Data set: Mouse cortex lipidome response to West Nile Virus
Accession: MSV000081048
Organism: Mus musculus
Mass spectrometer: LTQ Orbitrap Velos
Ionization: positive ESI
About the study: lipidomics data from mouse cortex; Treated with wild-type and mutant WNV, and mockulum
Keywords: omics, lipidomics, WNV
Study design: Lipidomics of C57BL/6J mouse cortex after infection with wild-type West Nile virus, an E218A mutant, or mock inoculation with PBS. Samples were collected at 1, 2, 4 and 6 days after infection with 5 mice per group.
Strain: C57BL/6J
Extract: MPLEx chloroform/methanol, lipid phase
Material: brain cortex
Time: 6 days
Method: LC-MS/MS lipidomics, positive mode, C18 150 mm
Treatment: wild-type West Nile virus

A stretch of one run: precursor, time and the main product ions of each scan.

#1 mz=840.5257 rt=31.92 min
idx	mz	I %
1	699.516	8
2	681.506	11
3	657.505	10
4	655.562	4
5	633.583	3
6	557.418	3
7	392.291	4
8	341.304	27
9	323.198	3
10	310.309	4
11	294.314	7
12	207.997	18
13	185.076	3
14	184.073	100
15	155.010	4
16	135.080	3
17	131.085	3
18	120.966	4
19	117.070	3
20	105.070	3
21	95.085	3
22	93.070	3

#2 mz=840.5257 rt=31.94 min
idx	mz	I %
1	823.539	3
2	822.560	100
3	808.479	2
4	804.530	18
5	797.359	13
6	786.650	2
7	782.603	3
8	781.481	21
9	779.548	3
10	761.559	4
11	753.642	5
12	742.620	3
13	740.477	13
14	699.492	30
15	681.475	11
16	663.560	6
17	655.593	7
18	588.437	3
19	572.368	3
20	392.347	2
21	341.271	6
22	184.036	3

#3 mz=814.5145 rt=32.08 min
idx	mz	I %
1	797.464	18
2	796.548	100
3	771.512	14
4	756.755	7
5	755.662	26
6	755.012	7
7	744.539	8
8	727.531	73
9	716.766	21
10	700.697	9
11	698.627	16
12	686.393	7
13	674.742	9
14	673.611	50
15	647.437	15
16	629.602	30
17	592.404	11
18	575.355	10
19	548.467	8
20	530.178	16
21	465.350	20
22	184.042	9

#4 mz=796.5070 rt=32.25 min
idx	mz	I %
1	778.642	61
2	764.560	5
3	754.883	5
4	753.578	10
5	737.537	14
6	709.517	5
7	698.619	10
8	655.524	100
9	638.496	5
10	628.638	8
11	615.851	6
12	613.738	11
13	611.512	6
14	540.547	6
15	530.324	5
16	528.743	5
17	512.367	11
18	489.391	5
19	485.070	5
20	436.662	7
21	341.297	16
22	184.029	35

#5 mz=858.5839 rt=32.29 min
idx	mz	I %
1	841.518	3
2	840.602	100
3	822.671	33
4	815.632	7
5	799.510	15
6	771.563	28
7	760.605	5
8	721.497	3
9	720.430	11
10	718.507	18
11	717.658	3
12	702.630	11
13	700.569	6
14	673.625	41
15	651.585	9
16	574.188	5
17	524.432	3
18	508.243	3
19	506.455	14
20	395.146	3
21	207.976	5
22	184.019	17

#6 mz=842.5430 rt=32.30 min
idx	mz	I %
1	701.472	16
2	659.542	6
3	659.452	14
4	379.185	3
5	341.304	4
6	185.076	3
7	184.073	100
8	167.979	3
9	146.981	4
10	124.999	5
11	104.107	2

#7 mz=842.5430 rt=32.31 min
idx	mz	I %
1	842.547	100
2	825.244	3
3	824.484	55
4	810.559	6
5	806.580	11
6	799.465	32
7	798.754	6
8	784.685	3
9	783.390	54
10	781.514	3
11	755.569	6
12	744.726	2
13	719.572	9
14	702.474	2
15	701.514	20
16	683.794	3
17	659.561	7
18	657.501	3
19	576.234	3
20	574.325	2
21	484.367	2
22	184.185	3

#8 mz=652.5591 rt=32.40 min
idx	mz	I %
1	640.221	53
2	617.595	30
3	597.926	34
4	597.175	35
5	592.644	50
6	565.621	20
7	554.605	59
8	510.757	36
9	461.335	33
10	425.403	24
11	384.238	37
12	369.262	59
13	368.269	64
14	342.298	100
15	341.365	99
16	340.362	26
17	312.288	28
18	275.050	20
19	239.261	68
20	225.161	57
21	203.959	19
22	172.182	29

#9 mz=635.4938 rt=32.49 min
idx	mz	I %
1	549.851	2
2	463.046	3
3	351.305	4
4	329.240	100

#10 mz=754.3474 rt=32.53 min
idx	mz	I %
1	737.441	15
2	736.548	35
3	735.507	25
4	712.208	8
5	711.455	100
6	710.524	26
7	695.432	23
8	693.436	7
9	680.452	7
10	656.612	6
11	655.630	33
12	633.705	8
13	631.530	59
14	630.772	8
15	613.506	23
16	612.519	15
17	532.394	10
18	473.485	9
19	461.120	14
20	443.070	10
21	363.193	7
22	222.984	18

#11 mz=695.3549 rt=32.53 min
idx	mz	I %
1	639.327	10
2	632.117	4
3	583.257	56
4	543.005	4
5	527.195	100
6	471.131	16
7	446.915	4
8	437.208	8
9	428.182	5
10	392.026	4
11	380.149	4
12	354.140	5
13	353.187	58
14	350.667	4
15	331.820	5
16	330.246	9
17	329.242	57
18	297.125	56
19	278.925	4
20	241.061	28
21	165.031	39
22	128.954	6

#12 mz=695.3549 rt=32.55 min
idx	mz	I %
1	640.482	4
2	639.343	100
3	636.514	2
4	635.416	4
5	583.268	4
6	428.223	4
7	329.215	5

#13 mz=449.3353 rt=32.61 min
idx	mz	I %
1	432.281	73
2	431.304	100
3	366.235	77
4	316.924	48
5	261.902	46
6	203.186	51
7	196.914	53
8	162.169	55
9	156.197	47
10	155.010	83
11	134.956	53
12	128.954	47
13	115.022	42
14	103.011	52
15	93.022	54

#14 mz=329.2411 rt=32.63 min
idx	mz	I %
1	329.242	100
2	255.119	1
3	195.036	1
4	187.112	1
5	176.988	1
6	174.992	2
7	128.953	1
8	98.984	14

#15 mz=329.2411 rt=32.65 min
idx	mz	I %
1	311.197	20
2	288.066	3
3	287.272	3
4	284.163	14
5	273.208	6
6	271.284	5
7	269.935	6
8	269.190	7
9	268.233	6
10	265.986	6
11	255.052	7
12	252.918	100
13	251.032	32
14	244.976	3
15	227.243	4
16	217.067	3
17	213.187	4
18	203.231	4
19	177.060	3
20	175.048	17
21	137.098	3
22	118.029	5

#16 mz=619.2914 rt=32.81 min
idx	mz	I %
1	601.463	3
2	589.940	6
3	589.332	100
4	564.005	2
5	563.267	68
6	533.291	4
7	507.227	24
8	473.276	11
9	451.152	3
10	417.256	13
11	361.196	15

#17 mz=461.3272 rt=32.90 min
idx	mz	I %
1	445.283	5
2	444.315	100
3	443.345	70
4	408.298	2
5	378.248	24
6	360.252	9
7	322.312	33
8	266.260	3
9	208.004	7
10	205.977	5

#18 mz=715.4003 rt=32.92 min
idx	mz	I %
1	715.401	54
2	659.339	78
3	603.276	100
4	547.214	17
5	184.072	2

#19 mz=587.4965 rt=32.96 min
idx	mz	I %
1	570.434	86
2	569.314	92
3	543.342	35
4	542.172	70
5	529.160	21
6	524.488	15
7	523.404	12
8	511.311	10
9	503.134	10
10	501.761	15
11	499.707	14
12	496.362	11
13	481.459	17
14	475.523	12
15	471.159	11
16	470.183	23
17	457.353	9
18	417.318	19
19	393.336	100
20	377.389	11
21	370.163	17
22	311.106	21

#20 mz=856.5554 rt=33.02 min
idx	mz	I %
1	769.471	56
2	724.434	3
3	715.503	4
4	680.138	3
5	645.368	3
6	644.610	3
7	638.724	3
8	485.194	3
9	465.231	6
10	463.221	7
11	363.659	2
12	341.303	12
13	207.998	6
14	184.073	100
15	161.906	2
16	106.847	3

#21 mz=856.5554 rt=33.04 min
idx	mz	I %
1	839.656	7
2	838.661	71
3	820.551	10
4	813.650	7
5	812.583	11
6	798.662	9
7	797.579	9
8	795.412	8
9	771.344	6
10	770.355	7
11	769.524	100
12	758.528	11
13	748.644	6
14	733.967	5
15	715.548	28
16	697.675	14
17	671.523	11
18	572.300	10
19	550.515	5
20	465.263	7
21	341.367	9
22	184.046	11

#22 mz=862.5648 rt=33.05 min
idx	mz	I %
1	819.472	28
2	801.465	10
3	775.520	46
4	739.511	10
5	721.499	100
6	703.485	11
7	679.487	15
8	677.545	5
9	655.563	9
10	593.265	6
11	499.228	6
12	486.224	4
13	443.254	7
14	291.984	4
15	220.177	15
16	219.174	40
17	207.997	50
18	184.073	77
19	164.114	11
20	163.111	32
21	120.966	13
22	107.049	21

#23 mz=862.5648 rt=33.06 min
idx	mz	I %
1	844.528	31
2	826.600	13
3	819.612	100
4	818.599	5
5	803.564	20
6	801.561	12
7	775.540	70
8	764.691	9
9	739.656	28
10	721.480	36
11	677.700	31
12	655.577	6
13	649.342	11
14	648.414	10
15	644.518	7
16	643.187	5
17	640.441	8
18	593.365	73
19	592.326	52
20	499.232	11
21	498.270	5
22	219.100	10

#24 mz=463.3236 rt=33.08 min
idx	mz	I %
1	447.276	4
2	446.318	100
3	445.358	87
4	444.352	19
5	380.268	24
6	379.278	6
7	362.263	8
8	324.367	3
9	323.362	9
10	322.333	32
11	266.245	2
12	210.061	8
13	208.107	5
14	170.089	2

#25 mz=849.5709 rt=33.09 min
idx	mz	I %
1	759.519	3
2	707.213	3
3	629.302	4
4	521.936	4
5	517.221	4
6	414.458	3
7	388.325	4
8	350.169	15
9	341.311	4
10	297.080	3
11	266.109	6
12	265.021	4
13	219.174	100
14	198.837	3
15	184.072	29
16	165.891	3
17	163.110	4
18	159.169	3
19	116.838	3
20	112.861	3
21	101.921	3

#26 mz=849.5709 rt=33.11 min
idx	mz	I %
1	832.787	3
2	831.517	22
3	813.619	3
4	806.633	11
5	791.551	4
6	790.536	6
7	789.537	4
8	786.541	100
9	762.648	5
10	751.582	7
11	730.541	6
12	725.513	3
13	708.671	8
14	704.623	2
15	664.571	7
16	569.051	4
17	568.349	90
18	567.298	4
19	512.300	6
20	483.378	5
21	350.145	58
22	219.146	10

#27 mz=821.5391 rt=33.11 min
idx	mz	I %
1	723.522	3
2	697.504	6
3	680.490	6
4	603.323	13
5	602.324	4
6	543.031	2
7	488.212	2
8	385.155	10
9	384.151	22
10	366.930	2
11	275.237	2
12	238.185	2
13	185.077	12
14	184.073	100

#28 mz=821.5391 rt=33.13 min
idx	mz	I %
1	821.532	100
2	804.255	6
3	803.525	49
4	789.636	5
5	785.573	15
6	778.653	29
7	777.577	6
8	762.426	6
9	761.389	9
10	723.655	6
11	698.575	13
12	697.511	9
13	680.493	41
14	679.232	8
15	663.162	5
16	636.637	6
17	603.367	61
18	602.661	26
19	601.918	9
20	385.220	6
21	384.208	32
22	184.046	23

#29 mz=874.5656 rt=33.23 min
idx	mz	I %
1	856.611	100
2	844.276	10
3	838.820	20
4	831.645	21
5	824.612	15
6	816.752	13
7	815.611	28
8	789.257	9
9	787.392	30
10	760.593	17
11	751.767	11
12	746.596	11
13	733.564	12
14	689.509	96
15	678.613	10
16	639.791	11
17	622.469	10
18	614.621	11
19	593.104	17
20	579.439	9
21	524.442	25
22	184.084	16

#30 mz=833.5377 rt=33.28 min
idx	mz	I %
1	746.477	10
2	624.972	4
3	592.261	17
4	582.419	4
5	549.141	4
6	498.221	21
7	486.221	19
8	380.179	8
9	359.186	4
10	357.422	4
11	334.653	4
12	332.671	3
13	317.865	4
14	279.140	4
15	222.121	4
16	219.173	71
17	213.090	18
18	187.049	5
19	184.073	32
20	163.111	100
21	124.043	4
22	107.049	76

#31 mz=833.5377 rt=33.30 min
idx	mz	I %
1	815.570	30
2	801.614	6
3	797.707	7
4	790.380	8
5	774.486	13
6	773.538	5
7	746.581	32
8	735.774	6
9	705.358	8
10	704.366	51
11	701.544	6
12	692.610	22
13	691.689	5
14	650.174	6
15	648.291	100
16	638.561	7
17	615.605	4
18	592.315	99
19	550.182	7
20	549.277	8
21	523.414	5
22	184.015	4

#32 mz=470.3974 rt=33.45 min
idx	mz	I %
1	470.404	97
2	462.256	20
3	454.350	9
4	453.382	56
5	452.398	100
6	435.370	13
7	425.434	48
8	424.247	11
9	414.222	18
10	413.381	7
11	410.401	10
12	407.316	38
13	385.165	18
14	367.190	17
15	365.322	16
16	363.330	9
17	357.148	18
18	315.208	17
19	252.131	12
20	251.165	15
21	242.203	10
22	231.069	10

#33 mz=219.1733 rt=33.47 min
idx	mz	I %
1	201.209	15
2	177.140	4
3	169.093	6
4	163.113	100
5	161.089	4
6	160.041	2
7	153.125	4
8	149.050	16
9	121.086	2
10	109.088	3

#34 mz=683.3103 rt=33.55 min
idx	mz	I %
1	667.036	5
2	666.330	100
3	665.473	17
4	664.823	14
5	653.553	7
6	651.570	5
7	638.357	23
8	622.145	5
9	589.565	8
10	585.577	34
11	584.446	5
12	581.098	6
13	565.268	5
14	542.547	5
15	541.277	6
16	501.426	8
17	496.485	5
18	435.211	7
19	418.149	6
20	414.238	15
21	378.178	4
22	343.060	5

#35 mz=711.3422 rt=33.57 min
idx	mz	I %
1	702.029	18
2	693.398	35
3	692.599	34
4	682.716	26
5	665.521	30
6	651.389	21
7	650.505	18
8	649.878	20
9	649.118	29
10	643.188	19
11	637.713	20
12	626.278	64
13	613.540	32
14	612.531	100
15	591.794	32
16	590.872	33
17	564.693	22
18	482.947	17
19	462.259	22
20	442.114	27
21	427.286	28
22	415.247	25

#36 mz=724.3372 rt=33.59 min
idx	mz	I %
1	713.584	5
2	706.533	60
3	705.651	24
4	681.180	9
5	661.635	5
6	639.255	6
7	637.302	5
8	628.411	5
9	626.618	31
10	625.557	100
11	603.209	8
12	598.850	5
13	597.995	5
14	583.579	14
15	582.409	15
16	580.448	5
17	556.505	5
18	532.599	5
19	517.451	5
20	364.284	8
21	329.238	6
22	197.161	6

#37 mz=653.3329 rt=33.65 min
idx	mz	I %
1	653.335	100
2	621.308	2
3	597.272	62
4	541.210	12
5	447.168	3
6	367.202	10
7	353.186	1
8	337.192	7
9	311.140	11
10	297.124	3
11	283.109	5
12	281.129	5
13	255.077	2

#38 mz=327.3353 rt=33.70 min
idx	mz	I %
1	309.279	12
2	285.175	13
3	281.300	16
4	272.306	5
5	271.151	13
6	267.045	7
7	261.287	4
8	255.196	6
9	253.168	5
10	250.951	100
11	245.073	2
12	243.288	3
13	239.163	6
14	235.186	2
15	227.175	5
16	213.040	3
17	203.214	3
18	183.226	3
19	181.191	4
20	174.925	13
21	147.036	3
22	133.041	3

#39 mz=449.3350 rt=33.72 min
idx	mz	I %
1	447.215	15
2	439.765	4
3	432.378	32
4	431.378	100
5	407.232	4
6	404.931	8
7	404.064	17
8	397.441	3
9	395.342	8
10	393.258	12
11	389.307	13
12	386.036	3
13	375.136	3
14	367.422	4
15	363.847	6
16	351.340	4
17	349.407	9
18	333.227	4
19	317.260	5
20	284.925	3
21	282.285	3
22	123.112	8

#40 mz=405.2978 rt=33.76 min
idx	mz	I %
1	388.303	53
2	387.340	100
3	377.216	16
4	360.241	14
5	349.282	11
6	347.107	12
7	323.294	9
8	320.015	29
9	307.226	7
10	293.257	9
11	289.202	8
12	287.273	9
13	283.311	9
14	282.258	8
15	275.154	58
16	261.195	38
17	247.117	32
18	231.251	9
19	227.260	9
20	208.057	31
21	149.053	12
22	141.141	16

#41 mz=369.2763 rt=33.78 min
idx	mz	I %
1	351.247	52
2	327.106	100
3	313.217	44
4	311.178	15
5	308.992	25
6	297.229	12
7	287.333	31
8	285.315	14
9	281.031	16
10	273.282	27
11	259.310	15
12	257.248	19
13	247.225	11
14	243.216	43
15	215.175	18
16	203.101	32
17	201.155	15
18	189.132	14
19	175.183	13
20	161.139	14
21	147.119	22
22	85.093	17

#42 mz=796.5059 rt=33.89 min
idx	mz	I %
1	737.478	4
2	655.490	13
3	613.478	73
4	389.231	4
5	364.260	23
6	341.305	6
7	315.195	14
8	297.185	6
9	266.284	22
10	217.122	6
11	184.073	100
12	183.100	2
13	146.981	9
14	125.000	2
15	105.069	2
16	95.085	2

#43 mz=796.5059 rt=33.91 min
idx	mz	I %
1	779.528	3
2	778.492	29
3	760.350	4
4	753.559	10
5	737.451	100
6	673.638	2
7	655.575	43
8	613.527	11
9	574.470	3
10	433.251	3
11	364.314	11
12	183.981	9

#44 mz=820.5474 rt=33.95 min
idx	mz	I %
1	802.551	20
2	784.572	2
3	777.553	11
4	761.552	8
5	733.565	3
6	697.644	3
7	679.476	16
8	637.652	2
9	635.615	2
10	496.302	2
11	183.968	100

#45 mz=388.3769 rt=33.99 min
idx	mz	I %
1	371.318	100
2	353.343	12
3	350.176	7
4	344.406	4
5	343.191	30
6	342.266	10
7	328.347	22
8	314.280	24
9	306.086	10
10	302.825	7
11	300.197	30
12	292.344	7
13	273.064	12
14	270.090	3
15	268.134	13
16	265.282	3
17	257.199	13
18	229.191	7
19	195.116	7
20	174.124	7
21	169.201	3
22	107.137	8

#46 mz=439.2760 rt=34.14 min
idx	mz	I %
1	439.277	15
2	221.110	100
3	219.174	15

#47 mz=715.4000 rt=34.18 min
idx	mz	I %
1	697.548	2
2	659.349	100
3	603.271	11

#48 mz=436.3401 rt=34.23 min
idx	mz	I %
1	425.431	8
2	417.331	6
3	417.309	6
4	386.298	6
5	334.007	7
6	263.293	6
7	254.046	6
8	251.044	8
9	217.969	7
10	210.949	16
11	196.818	6
12	184.074	10
13	179.991	6
14	171.149	19
15	167.034	10
16	155.125	13
17	155.106	18
18	154.122	38
19	149.023	40
20	98.984	100
21	93.049	7

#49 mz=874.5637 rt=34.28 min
idx	mz	I %
1	869.493	6
2	760.646	7
3	713.357	6
4	700.642	7
5	689.500	27
6	684.506	6
7	684.261	6
8	472.337	6
9	361.362	6
10	310.690	6
11	228.203	20
12	227.200	67
13	207.997	19
14	199.168	7
15	192.239	6
16	184.073	100
17	171.137	32
18	167.045	6
19	120.965	11
20	109.102	7
21	93.068	6
22	91.940	6

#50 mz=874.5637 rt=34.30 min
idx	mz	I %
1	857.589	11
2	856.607	100
3	842.843	8
4	838.679	7
5	821.554	4
6	816.366	5
7	815.589	11
8	814.904	4
9	787.647	17
10	754.547	4
11	733.589	6
12	707.793	5
13	702.555	9
14	699.033	5
15	690.565	4
16	689.678	65
17	687.595	4
18	671.563	5
19	614.684	6
20	524.736	4
21	465.096	6
22	227.255	19

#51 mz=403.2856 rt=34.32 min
idx	mz	I %
1	386.285	100
2	385.464	6
3	384.382	4
4	320.224	51
5	264.238	3
6	206.026	26
7	200.241	3
8	198.168	3
9	170.073	11

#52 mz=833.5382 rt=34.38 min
idx	mz	I %
1	816.515	36
2	815.599	100
3	801.537	18
4	790.681	54
5	774.489	20
6	770.758	96
7	748.554	29
8	746.613	51
9	735.761	47
10	713.756	14
11	701.287	16
12	692.573	43
13	688.618	19
14	674.852	24
15	650.798	18
16	648.140	34
17	526.391	13
18	506.387	17
19	424.345	16
20	342.311	14
21	339.270	13
22	184.063	28

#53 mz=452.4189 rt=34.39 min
idx	mz	I %
1	438.744	3
2	430.327	3
3	360.275	3
4	328.721	3
5	323.283	3
6	279.823	3
7	198.016	3
8	196.130	9
9	175.151	6
10	174.148	100
11	128.953	6

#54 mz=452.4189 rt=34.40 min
idx	mz	I %
1	435.328	76
2	434.345	69
3	417.345	7
4	411.461	12
5	407.351	100
6	406.297	6
7	405.355	8
8	398.425	11
9	394.370	10
10	393.384	18
11	392.248	7
12	389.265	8
13	373.463	8
14	372.291	8
15	367.168	12
16	352.186	5
17	334.162	9
18	294.073	7
19	258.326	9
20	193.056	15
21	174.104	15
22	151.165	6

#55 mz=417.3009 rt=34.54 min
idx	mz	I %
1	400.292	100
2	399.340	3
3	334.223	48
4	278.237	5
5	214.201	3
6	212.173	4
7	206.025	25
8	170.062	10

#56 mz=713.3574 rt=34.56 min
idx	mz	I %
1	711.655	16
2	703.508	19
3	695.810	40
4	694.616	35
5	669.139	41
6	668.423	35
7	667.365	36
8	655.266	32
9	654.041	31
10	651.594	21
11	650.118	100
12	641.511	17
13	631.131	18
14	615.591	44
15	614.571	24
16	592.781	40
17	583.382	22
18	579.377	27
19	554.389	20
20	462.188	23
21	401.279	47
22	366.145	30

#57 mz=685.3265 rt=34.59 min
idx	mz	I %
1	668.339	29
2	667.629	30
3	652.216	9
4	649.643	5
5	646.397	5
6	641.538	13
7	627.487	9
8	622.223	7
9	597.557	9
10	587.351	10
11	557.790	4
12	544.544	11
13	502.288	4
14	490.358	4
15	446.363	8
16	430.147	100
17	429.049	70
18	355.121	35
19	342.027	16
20	282.350	6
21	241.192	7
22	215.093	4

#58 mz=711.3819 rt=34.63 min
idx	mz	I %
1	702.999	21
2	702.109	21
3	693.742	23
4	692.499	75
5	677.235	22
6	666.413	31
7	664.814	22
8	655.293	62
9	653.539	24
10	651.189	34
11	625.822	22
12	625.038	45
13	623.524	22
14	612.563	100
15	611.475	39
16	591.740	30
17	590.645	24
18	572.180	24
19	493.228	19
20	405.113	43
21	370.308	19
22	365.392	32

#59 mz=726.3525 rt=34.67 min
idx	mz	I %
1	709.655	6
2	708.590	6
3	707.569	6
4	691.494	2
5	683.480	4
6	682.579	4
7	667.513	3
8	666.164	2
9	660.945	3
10	641.377	4
11	628.629	32
12	627.549	100
13	626.213	4
14	623.139	2
15	606.800	3
16	605.601	21
17	585.501	3
18	566.390	2
19	562.447	3
20	554.277	2
21	490.347	2
22	458.395	3

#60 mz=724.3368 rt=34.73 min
idx	mz	I %
1	706.719	14
2	705.788	72
3	701.679	11
4	678.564	9
5	665.530	13
6	662.965	6
7	649.513	7
8	638.234	7
9	637.254	7
10	635.373	8
11	627.684	8
12	626.685	33
13	625.525	100
14	600.441	9
15	583.403	7
16	582.538	11
17	580.539	15
18	579.480	23
19	496.342	7
20	478.355	7
21	455.925	7
22	359.262	9

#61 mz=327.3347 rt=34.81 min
idx	mz	I %
1	285.296	19
2	284.293	20
3	251.044	18
4	233.035	50
5	153.070	28
6	98.984	100

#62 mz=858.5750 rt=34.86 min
idx	mz	I %
1	858.575	48
2	841.609	3
3	840.633	100
4	822.642	11
5	771.563	10
6	760.773	3
7	678.573	2
8	673.570	18
9	662.501	4
10	657.515	3
11	651.635	4
12	524.385	17
13	362.313	6
14	208.022	2
15	183.987	13

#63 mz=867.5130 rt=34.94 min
idx	mz	I %
1	867.503	43
2	849.633	100
3	831.664	7
4	823.657	6
5	811.095	5
6	793.481	4
7	782.664	4
8	775.548	17
9	769.763	9
10	726.673	4
11	713.671	7
12	695.522	28
13	682.680	15
14	664.612	5
15	621.490	4
16	557.052	4
17	483.294	12
18	403.487	4
19	385.249	83
20	311.259	6
21	293.263	6
22	184.005	5
